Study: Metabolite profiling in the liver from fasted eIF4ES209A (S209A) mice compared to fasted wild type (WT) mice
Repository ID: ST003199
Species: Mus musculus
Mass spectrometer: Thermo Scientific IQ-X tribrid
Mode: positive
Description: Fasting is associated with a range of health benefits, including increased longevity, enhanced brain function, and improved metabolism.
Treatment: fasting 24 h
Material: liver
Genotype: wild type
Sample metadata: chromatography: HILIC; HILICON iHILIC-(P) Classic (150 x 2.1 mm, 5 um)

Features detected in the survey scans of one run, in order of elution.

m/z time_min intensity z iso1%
176.128 6.98 3.9e5 - -
479.115 6.98 8.6e4 - -
229.085 6.98 8.2e4 - -
96.281 6.98 7.4e4 - -
447.051 6.98 6.0e4 - -
116.107 6.98 4.8e4 - -
74.060 7.00 5.9e5 - -
176.092 7.00 1.6e5 - -
174.113 7.00 6.0e4 - -
96.283 7.00 5.9e4 - -
228.087 7.00 3.7e4 - -
246.097 7.03 2.0e5 - -
171.077 7.03 1.5e5 - -
680.146 7.03 1.1e5 - -
385.101 7.03 9.5e4 - -
805.160 7.03 8.1e4 - -
450.257 7.03 6.6e4 - -
125.651 7.03 5.6e4 - -
630.620 7.03 5.2e4 - -
207.019 7.03 3.8e4 - -
189.087 7.05 5.6e5 1 8
292.122 7.05 3.8e5 1 18
284.080 7.05 3.7e5 1 8
245.081 7.05 3.3e5 - -
697.102 7.05 2.9e5 1 50
495.110 7.05 2.9e5 1 17
689.587 7.05 2.5e5 1 26
884.624 7.05 1.8e5 - -
518.093 7.05 1.7e5 - -
620.125 7.05 1.7e5 - -
745.140 7.05 1.2e5 - -
870.154 7.05 1.2e5 - -
755.090 7.05 1.1e5 - -
697.603 7.05 1.1e5 2 138
773.077 7.05 9.3e4 - -
877.611 7.05 9.2e4 - -
398.034 7.05 9.0e4 - -
876.611 7.05 8.6e4 - -
84.044 7.05 8.4e4 - -
393.079 7.05 6.7e4 - -
105.954 7.05 6.6e4 - -
893.136 7.05 6.1e4 - -
947.632 7.05 5.7e4 2 101
752.595 7.05 4.9e4 - -
130.022 7.05 4.4e4 - -
145.045 7.05 4.3e4 - -
688.589 7.07 3.4e5 2 43
172.108 7.07 2.9e5 - -
148.097 7.07 2.7e5 - -
813.604 7.07 2.5e5 1 72
159.113 7.07 2.2e5 - -
949.137 7.07 2.1e5 1 30
388.174 7.07 2.1e5 - -
824.122 7.07 2.0e5 - -
342.132 7.07 1.7e5 - -
822.116 7.07 1.7e5 2 55
630.076 7.07 1.2e5 - -
814.104 7.07 1.2e5 2 157
126.395 7.07 6.6e4 - -
121.063 7.07 6.1e4 - -
190.071 7.07 5.0e4 - -
125.266 7.07 4.3e4 - -
322.848 7.07 4.1e4 - -
83.456 7.07 3.9e4 - -
542.069 7.07 3.5e4 - -
790.194 7.10 2.9e5 1 25
768.122 7.10 2.4e5 1 61
415.150 7.10 1.4e5 - -
759.609 7.10 1.3e5 2 56
155.082 7.10 8.4e4 - -
540.164 7.10 6.8e4 - -
237.911 7.10 5.4e4 - -
83.455 7.10 4.7e4 - -
97.347 7.10 3.7e4 - -
333.087 7.12 3.9e5 1 12
215.103 7.12 3.3e5 1 12
227.103 7.12 3.2e5 1 12
72.534 7.12 1.8e5 - -
72.533 7.12 1.8e5 - -
915.208 7.12 1.7e5 - -
142.086 7.12 1.5e5 - -
126.032 7.12 1.5e5 - -
239.150 7.12 1.3e5 - -
938.619 7.12 9.3e4 1 67
348.071 7.12 8.6e4 - -
505.060 7.12 8.6e4 - -
830.630 7.12 8.3e4 1 64
523.048 7.12 8.0e4 - -
690.088 7.12 7.9e4 2 82
255.028 7.12 6.8e4 - -
769.622 7.12 6.8e4 - -
947.131 7.12 6.8e4 - -
885.124 7.12 6.4e4 2 174
751.596 7.12 5.8e4 - -
428.038 7.12 5.1e4 - -
245.150 7.12 5.0e4 - -
324.846 7.12 4.8e4 - -
930.174 7.12 4.5e4 - -
97.345 7.12 3.6e4 - -
233.150 7.15 5.8e5 1 10
